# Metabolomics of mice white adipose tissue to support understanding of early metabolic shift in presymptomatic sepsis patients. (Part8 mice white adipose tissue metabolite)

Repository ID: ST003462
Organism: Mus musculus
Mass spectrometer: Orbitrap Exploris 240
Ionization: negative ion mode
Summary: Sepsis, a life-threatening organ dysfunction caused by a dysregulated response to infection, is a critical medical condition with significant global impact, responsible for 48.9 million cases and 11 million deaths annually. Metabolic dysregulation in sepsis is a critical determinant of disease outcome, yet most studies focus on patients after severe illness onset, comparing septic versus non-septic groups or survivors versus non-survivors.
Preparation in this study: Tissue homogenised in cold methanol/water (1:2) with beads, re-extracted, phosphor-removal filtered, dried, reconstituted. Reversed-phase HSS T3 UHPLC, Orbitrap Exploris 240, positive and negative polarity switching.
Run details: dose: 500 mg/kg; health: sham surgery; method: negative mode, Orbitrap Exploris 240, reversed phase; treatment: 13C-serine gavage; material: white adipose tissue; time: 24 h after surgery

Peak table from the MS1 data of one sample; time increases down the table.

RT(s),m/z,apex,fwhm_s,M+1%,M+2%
635,535.807,3.6e4,12,-,-
635,517.779,3.6e4,7,-,-
635,186.934,3.9e4,67,-,-
635,344.864,3.2e4,6,-,-
635,766.693,3.1e4,6,-,-
636,414.851,3.4e4,34,-,-
637,469.284,1.8e5,5,-,-
637,200.859,1.2e5,3,-,-
637,219.951,1.1e5,9,-,-
637,201.867,5.1e4,4,-,-
637,124.891,4.4e4,53,-,-
637,83.931,4.4e4,22,-,-
637,182.902,4.1e4,39,-,-
637,181.907,3.6e4,28,-,-
637,305.870,3.6e4,5,-,-
637,131.944,3.6e4,4,-,-
637,284.878,3.6e4,7,-,-
637,244.884,3.2e4,13,-,-
637,119.033,3.1e4,3,-,-
637,147.939,4.4e4,42,-,-
637,748.724,3.4e4,8,-,-
637,355.849,3.4e4,16,-,-
638,436.132,9.9e4,6,-,-
638,384.874,3.4e4,9,-,-
638,744.785,3.3e4,9,-,-
639,223.901,1.2e5,15,-,-
639,426.103,8.8e4,5,-,-
639,89.941,3.4e4,40,-,-
639,428.100,7.0e4,5,-,-
640,219.951,8.4e4,7,-,-
641,102.934,7.6e4,11,-,-
641,579.811,4.1e4,11,-,-
641,594.838,3.3e4,28,-,-
641,218.868,3.2e4,7,-,-
641,678.797,3.2e4,18,-,-
641,372.900,4.3e4,18,-,-
641,538.801,3.9e4,14,-,-
642,410.812,4.8e4,172,-,-
642,673.742,4.4e4,34,-,-
642,319.890,3.3e4,9,-,-
642,343.893,3.1e4,10,-,-
643,206.855,3.8e4,57,-,-
643,539.827,3.5e4,3,-,-
643,179.903,3.3e4,5,-,-
643,159.008,3.2e4,8,-,-
643,212.921,5.8e4,15,-,-
643,598.854,4.4e4,64,-,-
643,176.949,4.2e4,22,-,-
643,256.921,3.2e4,30,-,-
643,407.879,3.2e4,15,-,-
643,464.163,3.1e4,7,-,-
644,513.311,1.2e5,5,-,-
644,175.942,5.4e4,78,-,-
644,266.896,4.3e4,20,-,-
644,302.874,3.7e4,18,-,-
645,114.949,3.1e4,14,-,-
645,464.803,4.2e4,38,-,-
647,284.878,4.7e4,7,-,-
647,452.923,4.3e4,30,-,-
647,222.841,4.0e4,7,-,-
647,186.934,3.7e4,11,-,-
647,201.867,3.6e4,3,-,-
647,165.894,3.1e4,11,-,-
647,308.864,5.7e4,37,-,-
647,518.831,5.0e4,32,-,-
647,251.914,3.6e4,18,-,-
647,483.792,3.4e4,20,-,-
648,219.951,1.2e5,13,-,-
648,102.934,7.6e4,9,-,-
648,218.952,3.9e4,14,-,-
648,216.870,3.5e4,48,-,-
648,550.800,3.4e4,20,-,-
648,822.729,3.4e4,3,-,-
648,131.944,3.3e4,7,-,-
648,451.808,3.2e4,11,-,-
648,134.988,3.1e4,11,-,-
649,223.901,1.2e5,10,-,-
649,321.211,8.1e4,7,-,-
649,257.920,4.6e4,99,-,-
649,343.893,3.7e4,5,-,-
649,218.868,3.3e4,13,-,-
650,511.828,6.2e4,44,-,-
650,556.720,4.4e4,47,-,-
650,292.883,3.5e4,8,-,-
650,535.807,3.4e4,5,-,-
650,517.780,3.4e4,20,-,-
650,557.337,7.7e4,5,-,-
650,142.929,4.3e4,13,-,-
650,132.923,3.9e4,25,-,-
650,328.891,3.4e4,18,-,-
650,86.947,3.3e4,6,-,-
651,159.887,4.3e4,118,-,-
651,276.896,3.5e4,16,-,-
651,766.695,3.4e4,11,-,-
652,285.853,3.1e4,14,-,-
652,669.749,4.5e4,70,-,-
652,166.994,3.6e4,5,-,-
653,223.901,1.1e5,3,-,-
653,157.863,4.1e4,15,-,-
653,246.908,3.5e4,3,-,-
654,100.953,3.1e4,11,-,-
654,738.767,5.2e4,84,-,-
654,357.922,3.6e4,22,-,-
654,404.954,3.3e4,11,-,-
655,102.934,7.9e4,5,-,-
655,130.984,3.6e4,17,-,-
655,667.704,3.5e4,7,-,-
655,464.163,3.4e4,6,-,-
655,539.826,3.3e4,18,-,-
655,318.891,3.2e4,9,-,-
656,309.857,4.9e4,47,-,-
656,186.934,3.7e4,26,-,-
656,541.824,3.3e4,18,-,-
656,557.813,3.1e4,5,-,-
656,641.778,3.1e4,10,-,-
656,320.834,3.1e4,11,-,-
657,601.363,5.1e4,4,-,-
657,679.705,4.1e4,18,-,-
657,690.750,3.8e4,7,-,-
657,256.867,3.7e4,23,-,-
657,187.098,3.5e4,5,-,-
657,178.904,3.5e4,22,-,-
657,179.903,3.3e4,11,-,-
658,515.823,5.0e4,83,-,-
658,214.880,4.1e4,16,-,-
658,131.944,3.8e4,15,-,-
658,624.708,3.6e4,7,-,-
658,327.906,3.5e4,22,-,-
658,123.911,3.4e4,7,-,-
658,248.922,3.1e4,20,-,-
658,616.768,3.7e4,16,-,-
658,309.174,3.7e4,5,-,-
658,437.814,3.4e4,20,-,-
658,170.833,3.1e4,14,-,-
659,417.850,3.4e4,5,-,-
659,756.741,3.2e4,22,-,-
659,319.890,3.1e4,16,-,-
660,238.859,4.0e4,15,-,-
660,398.887,3.4e4,11,-,-
660,284.878,3.3e4,13,-,-
660,617.767,4.2e4,53,-,-
660,496.790,4.1e4,83,-,-
660,538.826,3.6e4,13,-,-
660,134.988,3.4e4,16,-,-
660,493.819,3.3e4,5,-,-
660,533.809,3.1e4,7,-,-
661,102.934,7.0e4,5,-,-
661,312.837,6.9e4,9,-,-
661,83.931,4.8e4,16,-,-
661,201.867,4.8e4,3,-,-
661,171.947,4.8e4,27,-,-
661,120.908,4.8e4,5,-,-
661,165.894,3.9e4,5,-,-
661,544.818,3.6e4,20,-,-
661,114.949,3.6e4,14,-,-
661,199.851,3.5e4,6,-,-
661,271.874,3.3e4,8,-,-
661,157.863,3.2e4,10,-,-
662,172.894,4.1e4,37,-,-
662,271.228,4.7e4,3,-,-
663,530.792,3.9e4,16,-,-
663,318.891,3.8e4,6,-,-
663,333.865,3.4e4,22,-,-
663,228.897,3.4e4,23,-,-
663,208.977,3.1e4,7,-,-
664,355.850,3.2e4,13,-,-
664,203.074,3.1e4,14,-,-
665,102.934,9.2e4,6,-,-
665,566.347,6.8e4,5,-,-
665,550.799,3.5e4,6,-,-
666,535.807,3.8e4,12,-,-
666,324.908,3.6e4,33,-,-
666,201.867,4.6e4,3,-,-
666,860.677,3.5e4,18,-,-
666,344.864,3.3e4,9,-,-
667,223.901,1.2e5,14,-,-
667,219.951,1.1e5,14,-,-
667,274.859,4.6e4,90,-,-
667,147.942,4.0e4,51,-,-
667,778.711,3.9e4,72,-,-
667,218.952,3.7e4,28,-,-
668,184.890,4.2e4,188,-,-
668,147.939,3.8e4,25,-,-
668,141.936,3.7e4,35,-,-
668,89.941,3.2e4,13,-,-
668,176.949,3.6e4,10,-,-
668,556.720,3.5e4,34,-,-
668,118.993,3.4e4,45,-,-
668,138.899,3.1e4,14,-,-
669,219.951,1.2e5,5,-,-
669,207.931,5.6e4,88,-,-
669,318.798,4.8e4,99,-,-
669,380.922,4.3e4,171,-,-
669,308.864,4.1e4,14,-,-
669,302.874,3.7e4,24,-,-
669,348.839,3.7e4,32,-,-
669,236.879,3.3e4,9,-,-
670,519.778,4.2e4,46,-,-
670,690.750,3.8e4,28,-,-
670,136.906,3.5e4,51,-,-
